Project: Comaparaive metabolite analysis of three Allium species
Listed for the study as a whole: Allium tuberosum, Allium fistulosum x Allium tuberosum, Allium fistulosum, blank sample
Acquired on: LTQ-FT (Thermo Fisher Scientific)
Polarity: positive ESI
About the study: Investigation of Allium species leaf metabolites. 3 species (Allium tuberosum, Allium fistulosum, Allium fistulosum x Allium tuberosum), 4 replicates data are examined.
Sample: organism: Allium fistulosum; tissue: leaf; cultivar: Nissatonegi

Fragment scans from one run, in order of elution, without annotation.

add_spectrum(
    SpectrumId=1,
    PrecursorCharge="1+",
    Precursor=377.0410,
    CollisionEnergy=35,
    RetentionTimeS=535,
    peaks=[(359.1211, 1), (330.9308, 1), (308.9793, 100), (307.9980, 32)]
)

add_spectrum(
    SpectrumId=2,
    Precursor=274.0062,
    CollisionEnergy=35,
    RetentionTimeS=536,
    peaks=[(264.7374, 20), (259.0173, 14), (257.7233, 13), (256.8446, 15), (256.1172, 100), (255.2399, 50), (252.9547, 19), (250.8336, 12), (245.9824, 52), (233.0647, 46), (232.0454, 32), (229.8880, 63), (227.9774, 69), (217.0836, 17), (203.2039, 21), (202.0415, 26), (201.1949, 16), (200.1643, 14), (189.0531, 35), (186.1396, 12), (184.2376, 23), (168.0744, 23)]
)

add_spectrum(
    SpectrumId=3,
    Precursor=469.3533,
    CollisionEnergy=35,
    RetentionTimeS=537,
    peaks=[(453.8104, 9), (453.0533, 57), (450.9284, 64), (437.9538, 12), (427.9642, 10), (427.1680, 16), (424.6873, 32), (423.9367, 33), (422.8237, 100), (407.1863, 12), (401.9682, 17), (382.0913, 12), (381.0794, 24), (378.9554, 18), (370.9854, 22), (348.0738, 10), (340.1805, 19), (336.9999, 18), (335.9296, 12), (334.8867, 42), (333.0281, 10), (323.0938, 11)]
)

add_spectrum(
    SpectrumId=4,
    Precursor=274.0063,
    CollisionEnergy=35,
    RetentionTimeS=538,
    peaks=[(264.9866, 21), (257.8861, 16), (256.1531, 100), (255.2012, 73), (253.7433, 11), (251.0660, 10), (250.1318, 18), (246.1464, 64), (233.8501, 17), (232.8567, 68), (229.9676, 59), (228.1442, 23), (217.1564, 51), (213.2475, 12), (210.0923, 16), (201.2316, 25), (199.1988, 14), (189.1442, 30), (186.9383, 18), (184.1080, 36), (132.0207, 13), (109.0939, 13)]
)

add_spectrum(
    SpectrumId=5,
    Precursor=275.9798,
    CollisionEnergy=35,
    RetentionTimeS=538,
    peaks=[(273.9598, 24), (260.9518, 25), (258.0794, 80), (257.1405, 100), (253.0236, 49), (248.9789, 23), (248.0693, 73), (234.7397, 66), (232.9123, 29), (231.9468, 16), (230.9535, 14), (229.9496, 80), (229.2562, 27), (212.0823, 15), (206.9712, 11), (204.0694, 30), (201.1794, 18), (197.1749, 14), (186.0340, 52), (175.1691, 15), (170.1476, 16), (147.1924, 27)]
)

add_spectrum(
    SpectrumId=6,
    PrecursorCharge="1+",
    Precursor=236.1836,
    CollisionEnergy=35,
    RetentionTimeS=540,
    peaks=[(221.2155, 4), (207.9590, 1), (194.9667, 1), (189.8682, 2), (166.0711, 100), (151.0630, 9)]
)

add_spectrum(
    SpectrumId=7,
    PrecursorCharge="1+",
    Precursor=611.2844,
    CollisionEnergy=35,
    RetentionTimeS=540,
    peaks=[(593.2683, 5), (579.3380, 9), (578.3137, 30), (577.4238, 4), (450.3393, 19), (449.2714, 100), (448.2454, 47), (437.2145, 11), (436.2879, 9), (435.2806, 3), (399.3457, 19), (398.3130, 96), (397.3265, 48), (369.2219, 10), (368.2652, 7), (367.2480, 4), (366.2585, 12), (365.2066, 5), (237.1946, 5), (236.1321, 5), (196.1911, 6), (195.2249, 14)]
)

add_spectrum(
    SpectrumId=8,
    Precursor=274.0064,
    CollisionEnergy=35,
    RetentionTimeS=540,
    peaks=[(258.7939, 29), (257.7852, 11), (256.1662, 80), (252.2448, 11), (251.3054, 13), (245.8799, 56), (233.1599, 100), (231.8509, 32), (230.1120, 82), (227.9772, 44), (215.9422, 19), (214.8759, 13), (213.9813, 12), (212.0602, 12), (202.0901, 11), (201.1143, 16), (200.0742, 11), (189.1166, 32), (186.9790, 18), (184.1741, 34), (168.0461, 12), (149.1480, 17)]
)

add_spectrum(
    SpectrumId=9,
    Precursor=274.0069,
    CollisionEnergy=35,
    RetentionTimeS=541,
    peaks=[(264.9531, 19), (259.1072, 21), (256.0564, 72), (255.2848, 100), (246.1357, 37), (231.2276, 12), (230.0071, 55), (227.9401, 47), (215.9210, 15), (203.2374, 27), (201.9760, 15), (201.2362, 12), (189.1757, 51), (186.9048, 18), (184.0629, 29), (176.1694, 24), (175.0759, 31), (172.0096, 24), (163.1567, 38), (161.0497, 19), (149.1255, 35), (123.1397, 15)]
)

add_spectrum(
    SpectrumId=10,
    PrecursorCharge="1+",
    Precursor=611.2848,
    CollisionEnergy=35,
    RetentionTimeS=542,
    peaks=[(593.2725, 5), (592.3470, 3), (579.2364, 6), (578.2325, 30), (450.2067, 16), (449.2323, 92), (448.1697, 40), (437.1794, 12), (436.3065, 6), (435.2301, 3), (399.2508, 12), (398.2606, 100), (397.2387, 43), (369.2145, 10), (368.1603, 6), (367.1683, 3), (366.2478, 12), (365.2539, 5), (237.1239, 4), (236.1480, 7), (196.1433, 6), (195.0877, 13)]
)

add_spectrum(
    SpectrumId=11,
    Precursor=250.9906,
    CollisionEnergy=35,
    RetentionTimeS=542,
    peaks=[(242.9780, 15), (241.0781, 4), (235.9554, 11), (234.9026, 68), (232.8832, 100), (226.8888, 5), (223.9776, 5), (223.0276, 31), (222.2822, 10), (221.0302, 4), (209.9724, 16), (208.9470, 9), (206.9888, 25), (205.0835, 35), (191.1753, 6), (180.0701, 16), (176.0394, 5), (174.1313, 36), (166.1542, 5), (136.1458, 13), (117.0670, 5), (116.0819, 4)]
)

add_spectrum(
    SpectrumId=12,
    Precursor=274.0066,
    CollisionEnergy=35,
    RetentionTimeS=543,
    peaks=[(259.0596, 17), (258.2039, 31), (256.0979, 100), (255.2277, 98), (250.8494, 23), (246.1172, 61), (245.3110, 32), (231.1407, 12), (230.0208, 89), (228.1086, 79), (227.0417, 21), (217.1788, 23), (212.0746, 18), (210.1152, 25), (204.7966, 16), (203.1696, 19), (202.2417, 40), (189.0702, 23), (187.1197, 14), (185.2175, 14), (183.9258, 29), (176.1754, 19)]
)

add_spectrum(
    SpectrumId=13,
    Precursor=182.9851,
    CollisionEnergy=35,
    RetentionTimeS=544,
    peaks=[(165.1446, 2), (159.8278, 2), (141.9404, 100)]
)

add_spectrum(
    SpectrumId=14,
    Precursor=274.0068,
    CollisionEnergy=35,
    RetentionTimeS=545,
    peaks=[(258.9994, 17), (256.1136, 69), (255.2977, 100), (248.1742, 18), (247.3049, 19), (246.1990, 39), (245.2791, 25), (232.9681, 49), (231.8569, 19), (230.0586, 19), (227.9434, 48), (217.2269, 24), (215.0558, 27), (210.0185, 23), (203.2367, 30), (199.1419, 12), (191.1544, 23), (189.0317, 16), (184.1600, 13), (163.2040, 24), (147.0003, 11), (145.1424, 13)]
)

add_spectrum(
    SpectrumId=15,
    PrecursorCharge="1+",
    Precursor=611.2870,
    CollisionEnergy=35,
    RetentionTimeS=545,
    peaks=[(593.3381, 6), (579.2985, 8), (578.2403, 32), (561.2845, 3), (450.2966, 20), (449.2198, 100), (448.2682, 45), (437.2145, 14), (436.2308, 7), (435.3734, 3), (399.2090, 17), (398.2578, 92), (397.2667, 41), (369.1732, 9), (368.2410, 5), (367.2605, 3), (366.2361, 11), (365.2841, 6), (237.1535, 3), (236.1623, 6), (196.1056, 6), (195.0884, 14)]
)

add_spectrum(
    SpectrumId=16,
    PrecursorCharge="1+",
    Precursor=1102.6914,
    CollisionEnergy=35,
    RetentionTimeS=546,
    peaks=[(1084.6212, 40), (1083.8179, 6), (1074.5088, 6), (1044.3513, 37), (989.6183, 4), (971.5137, 10), (970.5505, 5), (893.2302, 8), (892.2482, 14), (876.0023, 4), (746.1161, 4), (666.2891, 100), (665.2595, 80), (648.2887, 24), (647.3791, 16), (619.4990, 4), (608.4192, 11), (599.5557, 4), (487.2868, 7), (486.2976, 12), (485.4940, 15), (339.3271, 8)]
)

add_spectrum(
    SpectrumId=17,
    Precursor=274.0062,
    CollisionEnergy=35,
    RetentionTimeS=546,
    peaks=[(265.1790, 7), (258.9494, 7), (256.0876, 100), (255.1859, 29), (250.8869, 18), (246.1266, 44), (244.1829, 7), (242.0226, 8), (232.9834, 41), (232.0614, 6), (231.1266, 8), (230.0481, 16), (229.0034, 7), (228.0222, 22), (218.1999, 7), (210.0911, 17), (202.0698, 7), (201.2243, 14), (198.1160, 6), (185.8295, 8), (184.0233, 17), (165.9547, 10)]
)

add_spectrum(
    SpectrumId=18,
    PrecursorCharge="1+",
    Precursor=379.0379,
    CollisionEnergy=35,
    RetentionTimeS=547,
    peaks=[(360.9942, 2), (310.9645, 100), (309.9865, 33)]
)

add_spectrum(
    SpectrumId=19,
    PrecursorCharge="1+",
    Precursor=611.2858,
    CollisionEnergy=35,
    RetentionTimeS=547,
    peaks=[(593.4581, 5), (592.3959, 4), (579.3577, 10), (578.3254, 28), (450.2004, 21), (449.2080, 100), (448.2123, 43), (437.1575, 13), (436.2728, 10), (435.2433, 4), (399.2043, 19), (398.2444, 98), (397.2407, 50), (369.2128, 10), (368.2256, 7), (367.2368, 4), (366.2200, 12), (365.1866, 6), (237.1332, 4), (236.1248, 5), (196.1385, 6), (195.1368, 14)]
)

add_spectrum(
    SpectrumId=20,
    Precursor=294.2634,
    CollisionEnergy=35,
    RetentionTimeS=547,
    peaks=[(278.9627, 2), (277.0030, 1), (276.0280, 8), (266.8838, 1), (265.9783, 2), (264.0468, 6), (252.9202, 3), (250.9193, 3), (250.0643, 9), (248.9918, 100), (233.0098, 2), (231.9276, 2), (204.0539, 1), (173.1694, 2)]
)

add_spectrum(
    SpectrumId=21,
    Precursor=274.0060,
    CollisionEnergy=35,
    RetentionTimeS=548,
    peaks=[(258.9846, 22), (256.0120, 78), (255.2305, 100), (250.8085, 29), (246.2755, 54), (230.0121, 26), (229.2599, 19), (228.0458, 37), (217.1770, 17), (210.0266, 28), (203.1826, 28), (201.1958, 21), (199.1949, 13), (191.2032, 20), (189.0825, 32), (188.1761, 14), (185.1557, 17), (184.1251, 55), (174.9896, 14), (161.1581, 19), (145.1832, 14), (135.0511, 16)]
)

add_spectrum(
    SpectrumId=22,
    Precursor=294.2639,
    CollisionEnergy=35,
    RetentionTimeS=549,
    peaks=[(279.1043, 3), (276.8746, 3), (275.9278, 6), (273.2275, 1), (267.7682, 1), (264.0017, 5), (253.0793, 3), (251.0644, 4), (250.1113, 13), (249.1088, 100), (248.1663, 9), (232.9900, 2), (232.1507, 3), (205.8882, 1), (204.0447, 2), (173.1218, 2)]
)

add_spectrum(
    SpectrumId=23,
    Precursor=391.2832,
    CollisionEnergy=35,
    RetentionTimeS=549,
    peaks=[(388.1181, 1), (376.7107, 3), (375.8813, 2), (372.9794, 8), (363.9507, 2), (360.7025, 1), (355.0194, 1), (350.1741, 1), (346.9605, 3), (345.0569, 3), (331.0657, 1), (307.9617, 1), (303.0142, 2), (301.0776, 2), (299.1282, 2), (298.3437, 1), (279.1079, 23), (270.9234, 1), (270.0240, 1), (257.0078, 1), (166.9601, 25), (149.1472, 100)]
)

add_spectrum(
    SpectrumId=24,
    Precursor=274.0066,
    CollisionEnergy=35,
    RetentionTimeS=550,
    peaks=[(259.0075, 17), (257.8203, 21), (256.0272, 100), (255.2120, 35), (246.8826, 15), (246.1216, 81), (245.1528, 23), (232.9341, 100), (230.1320, 52), (229.2631, 46), (228.1646, 25), (213.7842, 17), (201.9571, 15), (201.1572, 11), (200.1650, 14), (189.1128, 40), (187.9093, 14), (186.8588, 15), (184.2128, 48), (159.1628, 27), (157.1800, 20), (145.1465, 23)]
)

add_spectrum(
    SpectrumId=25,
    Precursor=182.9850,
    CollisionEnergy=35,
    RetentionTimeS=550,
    peaks=[(165.0767, 1), (159.8373, 2), (141.9511, 100)]
)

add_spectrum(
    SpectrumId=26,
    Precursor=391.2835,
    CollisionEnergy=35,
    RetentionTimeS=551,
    peaks=[(382.7264, 2), (373.9568, 2), (372.7354, 2), (369.0305, 1), (351.0244, 1), (350.0596, 2), (346.3124, 1), (344.7467, 4), (327.7010, 2), (297.1898, 2), (292.9872, 3), (278.9470, 26), (260.8099, 2), (260.1809, 4), (167.1106, 19), (149.0897, 100)]
)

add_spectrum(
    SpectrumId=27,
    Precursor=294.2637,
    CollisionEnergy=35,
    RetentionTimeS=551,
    peaks=[(279.0422, 2), (276.9241, 3), (275.9744, 6), (266.9905, 1), (265.8945, 1), (263.9615, 7), (258.9408, 1), (252.9274, 3), (250.9701, 4), (250.0711, 10), (249.0176, 100), (232.9684, 3), (232.0020, 2), (204.0864, 1), (174.9498, 1), (173.1782, 2)]
)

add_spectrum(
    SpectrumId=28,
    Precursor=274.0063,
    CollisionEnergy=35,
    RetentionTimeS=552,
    peaks=[(258.7826, 22), (256.2363, 62), (254.0019, 17), (250.9506, 47), (246.0839, 75), (232.9987, 100), (232.0490, 31), (229.9239, 38), (228.8466, 19), (227.9000, 95), (218.1512, 54), (217.2470, 19), (210.1203, 27), (207.0473, 16), (202.1924, 40), (200.9183, 26), (199.8483, 37), (189.1010, 37), (186.9966, 37), (186.2305, 28), (184.1222, 35), (163.0073, 25)]
)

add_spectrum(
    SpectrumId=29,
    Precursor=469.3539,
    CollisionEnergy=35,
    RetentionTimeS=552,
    peaks=[(453.1446, 39), (451.9170, 15), (450.9098, 99), (444.3159, 9), (441.1060, 19), (428.0433, 54), (425.0448, 39), (422.6956, 100), (409.9448, 17), (406.9212, 27), (387.4724, 12), (379.9014, 12), (378.9083, 18), (370.9286, 24), (368.9624, 28), (364.8863, 15), (340.9413, 10), (337.1766, 27), (336.2019, 19), (335.2384, 31), (327.2386, 15), (261.1893, 10)]
)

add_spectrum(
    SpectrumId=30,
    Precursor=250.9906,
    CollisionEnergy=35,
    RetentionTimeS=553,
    peaks=[(243.1690, 32), (241.9483, 4), (240.9243, 6), (236.0610, 7), (234.9818, 95), (233.1156, 100), (231.0925, 4), (228.1199, 5), (223.0174, 19), (218.1649, 4), (209.9795, 24), (208.8040, 15), (207.0220, 21), (204.9902, 30), (191.2244, 4), (180.1807, 16), (174.1673, 28), (173.0716, 14), (170.9150, 3), (166.0204, 4), (136.1080, 15), (114.9806, 4)]
)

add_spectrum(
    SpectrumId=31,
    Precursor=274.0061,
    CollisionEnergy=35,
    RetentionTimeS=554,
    peaks=[(265.0557, 29), (262.8278, 26), (258.2927, 23), (256.2100, 100), (247.7593, 36), (233.0585, 86), (230.0147, 69), (228.0445, 73), (227.2554, 39), (220.8649, 24), (217.2095, 29), (203.9503, 30), (203.1927, 55), (202.0725, 24), (199.2549, 22), (192.0413, 32), (189.0927, 40), (188.2257, 32), (183.9685, 32), (163.1149, 45), (144.9329, 23), (123.1002, 24)]
)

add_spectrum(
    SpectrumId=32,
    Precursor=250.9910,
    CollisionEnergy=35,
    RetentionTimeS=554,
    peaks=[(243.7789, 8), (243.0464, 18), (236.0735, 5), (235.0457, 82), (232.9649, 100), (230.2307, 4), (227.7949, 6), (222.9789, 15), (215.1404, 3), (209.8426, 17), (208.9818, 16), (207.1310, 16), (206.2358, 4), (204.9686, 35), (191.0466, 4), (180.1533, 11), (176.0763, 3), (166.0272, 4), (116.1276, 5), (114.8781, 7), (102.0136, 3), (86.0940, 3)]
)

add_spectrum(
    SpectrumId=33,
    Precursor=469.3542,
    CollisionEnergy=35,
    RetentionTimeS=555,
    peaks=[(453.8851, 28), (452.9567, 100), (450.9457, 71), (438.1293, 22), (433.0640, 19), (428.0847, 49), (425.2114, 94), (424.0642, 35), (423.2624, 41), (419.8741, 20), (412.1255, 18), (411.0727, 26), (408.9308, 27), (392.3727, 21), (390.1811, 30), (378.8273, 17), (377.0713, 37), (370.9597, 38), (336.0040, 26), (335.1567, 67), (322.8154, 19), (307.1813, 43)]
)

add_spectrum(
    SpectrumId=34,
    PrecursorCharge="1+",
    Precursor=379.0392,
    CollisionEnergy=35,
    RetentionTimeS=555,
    peaks=[(360.9242, 1), (310.9713, 100), (309.9824, 31)]
)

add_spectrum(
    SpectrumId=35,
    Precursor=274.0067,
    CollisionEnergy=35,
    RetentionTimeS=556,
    peaks=[(258.9338, 29), (257.0864, 20), (256.0626, 100), (255.2407, 63), (253.7973, 51), (250.7702, 38), (246.3032, 32), (232.8833, 37), (232.1664, 21), (231.1493, 11), (229.9395, 34), (228.1507, 28), (218.2185, 21), (217.2379, 22), (204.9478, 16), (201.0536, 45), (190.0680, 20), (189.2000, 29), (187.0609, 17), (185.8627, 38), (184.0302, 82), (163.2126, 15)]
)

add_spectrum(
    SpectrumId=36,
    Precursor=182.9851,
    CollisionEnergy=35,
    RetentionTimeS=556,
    peaks=[(165.0701, 2), (159.8755, 2), (141.9462, 100)]
)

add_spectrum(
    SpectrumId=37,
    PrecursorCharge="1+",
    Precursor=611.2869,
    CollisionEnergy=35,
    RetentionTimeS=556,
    peaks=[(593.1920, 4), (592.2659, 4), (579.3829, 9), (578.2164, 35), (450.2468, 19), (449.2283, 100), (448.2261, 42), (437.2135, 15), (436.1920, 7), (435.3452, 3), (399.2873, 16), (398.2786, 100), (397.3137, 49), (369.2943, 10), (368.2656, 6), (367.2427, 4), (366.2373, 12), (365.2239, 6), (237.2568, 4), (236.1742, 8), (196.1590, 7), (195.1069, 12)]
)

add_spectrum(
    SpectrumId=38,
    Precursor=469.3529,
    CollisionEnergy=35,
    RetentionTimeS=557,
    peaks=[(460.5035, 6), (454.1916, 14), (453.0139, 14), (452.0458, 12), (451.0649, 100), (448.3439, 15), (437.1678, 8), (427.7975, 23), (424.2214, 18), (422.8318, 54), (410.0207, 25), (398.2443, 7), (383.2918, 7), (380.9464, 13), (379.0598, 23), (376.9946, 10), (364.8086, 12), (362.9802, 7), (344.9242, 11), (340.2640, 8), (336.1414, 8), (246.9827, 6)]
)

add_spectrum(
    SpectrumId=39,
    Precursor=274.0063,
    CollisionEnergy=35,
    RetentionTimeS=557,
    peaks=[(264.7293, 28), (259.7208, 54), (258.8292, 15), (257.7458, 20), (256.2066, 67), (246.0346, 46), (232.8695, 100), (231.8563, 32), (230.1262, 70), (229.2632, 36), (228.1505, 20), (224.0943, 18), (218.1056, 15), (217.1611, 40), (212.1039, 15), (204.1189, 14), (189.1132, 48), (186.9743, 26), (186.1301, 13), (184.0929, 28), (168.1140, 16), (161.2106, 16)]
)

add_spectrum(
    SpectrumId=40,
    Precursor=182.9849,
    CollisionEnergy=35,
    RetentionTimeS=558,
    peaks=[(165.0927, 2), (159.7881, 2), (141.9910, 100)]
)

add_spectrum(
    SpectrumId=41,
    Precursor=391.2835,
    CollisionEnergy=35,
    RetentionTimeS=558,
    peaks=[(374.0668, 1), (372.9834, 3), (350.0626, 2), (345.2460, 3), (308.7989, 1), (302.7928, 1), (298.8487, 2), (298.0071, 1), (293.3176, 2), (279.0529, 26), (260.9748, 2), (260.2698, 4), (167.0733, 24), (149.1340, 100)]
)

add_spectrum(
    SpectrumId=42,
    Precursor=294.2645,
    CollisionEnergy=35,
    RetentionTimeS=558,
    peaks=[(278.9901, 2), (276.9869, 2), (276.0502, 3), (265.2361, 1), (264.1092, 4), (258.9456, 1), (253.0161, 2), (252.2078, 1), (251.0096, 3), (250.0242, 6), (248.9913, 100), (233.1164, 2), (232.2561, 1), (173.0823, 2)]
)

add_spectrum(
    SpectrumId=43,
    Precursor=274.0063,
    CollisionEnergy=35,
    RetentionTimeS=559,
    peaks=[(262.2822, 15), (259.0130, 21), (257.9099, 23), (256.0078, 93), (255.1377, 100), (250.9704, 16), (246.1528, 44), (233.0287, 65), (232.2169, 25), (230.1504, 48), (217.2719, 53), (216.1848, 22), (210.1560, 15), (206.7540, 17), (204.2044, 16), (193.9107, 15), (189.0408, 24), (184.2010, 38), (177.0431, 12), (165.1700, 18), (158.0799, 13), (121.0669, 25)]
)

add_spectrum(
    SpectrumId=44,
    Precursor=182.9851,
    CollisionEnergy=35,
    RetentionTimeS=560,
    peaks=[(165.0338, 2), (159.8811, 2), (141.9702, 100)]
)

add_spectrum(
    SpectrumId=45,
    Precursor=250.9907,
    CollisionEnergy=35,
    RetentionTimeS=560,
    peaks=[(243.2231, 23), (242.3058, 9), (236.0278, 8), (234.9823, 89), (233.0929, 100), (232.2779, 14), (230.2663, 7), (227.9149, 6), (222.9426, 34), (222.0484, 5), (220.8966, 5), (210.0923, 21), (209.0920, 11), (207.9918, 5), (207.0734, 9), (206.0947, 6), (205.0942, 22), (191.1297, 6), (180.1676, 11), (136.1194, 18), (116.0743, 5), (115.0338, 7)]
)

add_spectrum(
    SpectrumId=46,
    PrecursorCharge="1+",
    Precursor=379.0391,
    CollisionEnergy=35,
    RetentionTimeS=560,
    peaks=[(360.9265, 1), (310.9626, 100), (310.0047, 31)]
)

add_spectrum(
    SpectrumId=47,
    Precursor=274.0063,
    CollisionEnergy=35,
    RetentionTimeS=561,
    peaks=[(258.9977, 8), (256.1613, 100), (255.1873, 20), (247.9956, 9), (246.2086, 21), (232.9766, 29), (231.9813, 13), (231.0479, 8), (229.9202, 41), (228.0299, 25), (218.0384, 13), (217.1485, 12), (215.0102, 17), (210.1205, 13), (204.2040, 19), (201.1507, 20), (191.0534, 9), (189.0343, 21), (186.9869, 17), (184.0758, 17), (158.1806, 9), (149.1795, 15)]
)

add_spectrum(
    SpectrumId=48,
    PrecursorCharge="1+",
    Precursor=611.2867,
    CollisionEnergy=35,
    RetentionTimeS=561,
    peaks=[(593.3602, 3), (592.3883, 4), (579.2976, 10), (578.3251, 33), (577.6297, 4), (450.3119, 21), (449.2023, 94), (448.1745, 42), (438.2075, 3), (437.1483, 15), (436.1721, 6), (399.2690, 20), (398.2318, 100), (397.1910, 43), (369.2956, 9), (368.1779, 6), (366.2044, 13), (365.1689, 3), (237.1742, 3), (236.2358, 7), (196.0945, 5), (195.0382, 10)]
)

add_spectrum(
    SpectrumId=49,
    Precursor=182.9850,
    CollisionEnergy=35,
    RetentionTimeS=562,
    peaks=[(165.0621, 2), (159.7462, 1), (142.0002, 100)]
)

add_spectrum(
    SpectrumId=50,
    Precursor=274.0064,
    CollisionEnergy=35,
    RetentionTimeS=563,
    peaks=[(255.8398, 100), (253.1915, 10), (251.9328, 4), (251.0360, 22), (248.1149, 8), (247.0431, 9), (246.1968, 25), (245.2130, 6), (232.9331, 34), (231.2107, 9), (229.9325, 35), (227.9464, 14), (218.0935, 9), (217.1656, 10), (216.1249, 6), (210.2300, 10), (202.8841, 5), (202.1372, 6), (189.1362, 48), (187.1246, 23), (184.1032, 28), (146.0433, 8)]
)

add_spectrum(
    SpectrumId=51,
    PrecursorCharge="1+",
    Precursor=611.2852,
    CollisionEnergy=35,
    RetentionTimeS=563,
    peaks=[(593.2842, 4), (592.2643, 3), (579.2936, 9), (578.3254, 28), (450.3110, 23), (449.2394, 97), (448.2268, 39), (438.2673, 3), (437.2524, 11), (436.2599, 7), (435.3911, 2), (399.3320, 18), (398.2611, 100), (397.2625, 40), (369.1855, 10), (368.2643, 7), (366.2559, 11), (365.2577, 6), (237.1499, 5), (236.1861, 6), (196.1343, 6), (195.1357, 15)]
)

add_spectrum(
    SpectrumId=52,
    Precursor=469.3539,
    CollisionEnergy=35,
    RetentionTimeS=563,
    peaks=[(453.9431, 16), (453.0338, 27), (450.9663, 100), (443.0177, 14), (440.7337, 24), (437.0237, 10), (429.0826, 32), (428.1470, 32), (425.2655, 13), (424.1653, 18), (422.9737, 62), (409.4315, 10), (407.4606, 11), (379.9343, 18), (379.0866, 27), (371.0788, 15), (364.9995, 26), (356.2885, 19), (336.0654, 14), (335.1731, 29), (322.9855, 33), (293.1268, 13)]
)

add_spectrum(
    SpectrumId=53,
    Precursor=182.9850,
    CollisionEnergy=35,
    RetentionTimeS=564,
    peaks=[(165.0363, 2), (159.8886, 2), (141.9937, 100)]
)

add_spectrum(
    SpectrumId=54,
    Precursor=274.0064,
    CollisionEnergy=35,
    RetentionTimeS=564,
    peaks=[(264.7607, 17), (259.0430, 22), (257.0391, 19), (256.2531, 100), (255.2642, 51), (245.8492, 71), (232.8460, 87), (230.0223, 67), (228.0307, 47), (217.2420, 21), (212.0181, 13), (206.9204, 16), (204.2013, 17), (203.1578, 17), (189.0604, 59), (187.7939, 23), (186.9140, 25), (184.1359, 87), (178.1237, 21), (177.1112, 22), (175.0991, 14), (148.9450, 20)]
)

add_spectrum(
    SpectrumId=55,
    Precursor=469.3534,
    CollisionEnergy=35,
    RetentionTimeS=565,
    peaks=[(454.1050, 32), (452.9523, 67), (452.2083, 61), (451.1805, 62), (450.5315, 98), (441.9289, 46), (440.7674, 46), (427.8070, 85), (425.8010, 16), (422.9258, 100), (407.0517, 22), (405.2162, 45), (381.1451, 21), (379.8067, 17), (376.9648, 17), (371.0211, 45), (365.3758, 15), (362.8427, 23), (353.9702, 21), (351.8770, 18), (335.0984, 48), (291.0656, 16)]
)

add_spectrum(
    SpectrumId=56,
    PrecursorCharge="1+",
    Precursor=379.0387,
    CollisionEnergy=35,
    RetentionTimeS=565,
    peaks=[(310.9509, 100), (309.9806, 32)]
)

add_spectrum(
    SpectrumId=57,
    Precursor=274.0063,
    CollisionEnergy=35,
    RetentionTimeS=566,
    peaks=[(263.7912, 7), (259.0340, 16), (255.9615, 100), (246.1722, 40), (241.8515, 14), (237.9734, 9), (233.0306, 54), (232.0181, 12), (231.0887, 14), (230.1304, 67), (228.0872, 26), (210.0736, 10), (202.1969, 11), (200.2129, 20), (194.1112, 15), (193.1644, 12), (188.9476, 32), (188.0672, 10), (186.9937, 32), (175.1920, 10), (164.1185, 18), (109.0880, 12)]
)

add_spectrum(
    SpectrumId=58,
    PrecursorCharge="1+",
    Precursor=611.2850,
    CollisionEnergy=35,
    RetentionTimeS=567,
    peaks=[(593.3699, 3), (592.6263, 4), (579.3572, 9), (578.2949, 33), (450.2161, 24), (449.2153, 97), (448.1893, 53), (438.1453, 3), (437.1143, 13), (436.0861, 6), (399.2208, 18), (398.2313, 100), (397.2249, 46), (369.1750, 9), (368.1764, 6), (367.2800, 4), (366.2301, 15), (365.1975, 6), (237.2488, 5), (236.1587, 7), (196.1257, 6), (195.0276, 15)]
)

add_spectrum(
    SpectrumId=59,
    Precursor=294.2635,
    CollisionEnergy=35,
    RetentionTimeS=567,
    peaks=[(278.9878, 2), (276.9920, 1), (275.9812, 3), (264.1005, 2), (250.9951, 3), (250.0374, 4), (249.0773, 100)]
)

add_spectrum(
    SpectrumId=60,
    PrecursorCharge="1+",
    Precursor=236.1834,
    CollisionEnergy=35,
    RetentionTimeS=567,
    peaks=[(221.2033, 2), (218.0617, 2), (166.0846, 100), (151.0899, 10)]
)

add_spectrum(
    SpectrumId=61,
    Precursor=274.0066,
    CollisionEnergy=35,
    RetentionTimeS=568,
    peaks=[(258.8903, 14), (258.1505, 17), (256.1462, 88), (255.2858, 100), (250.7222, 53), (246.8736, 18), (246.1182, 30), (233.0071, 72), (232.0830, 28), (231.2214, 24), (229.9030, 56), (227.7987, 18), (217.1432, 48), (210.0352, 27), (206.8914, 24), (203.9852, 12), (203.2347, 14), (190.1122, 11), (189.0084, 12), (187.0952, 20), (184.2373, 26), (165.1879, 11)]
)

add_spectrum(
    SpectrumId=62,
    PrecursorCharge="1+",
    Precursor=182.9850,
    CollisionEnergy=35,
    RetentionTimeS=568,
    peaks=[(165.9940, 2), (165.0627, 3), (159.8361, 2), (142.0087, 100)]
)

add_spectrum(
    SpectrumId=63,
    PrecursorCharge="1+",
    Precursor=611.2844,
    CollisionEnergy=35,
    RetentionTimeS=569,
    peaks=[(593.2983, 4), (592.1825, 4), (579.3328, 8), (578.2302, 27), (450.1727, 17), (449.1868, 94), (448.1951, 39), (437.2109, 12), (436.2494, 8), (435.3904, 3), (399.3130, 15), (398.2216, 100), (397.2567, 44), (369.2205, 10), (368.2069, 7), (367.2416, 3), (366.2531, 11), (365.2325, 7), (237.1682, 4), (236.1806, 5), (196.1358, 6), (195.1164, 14)]
)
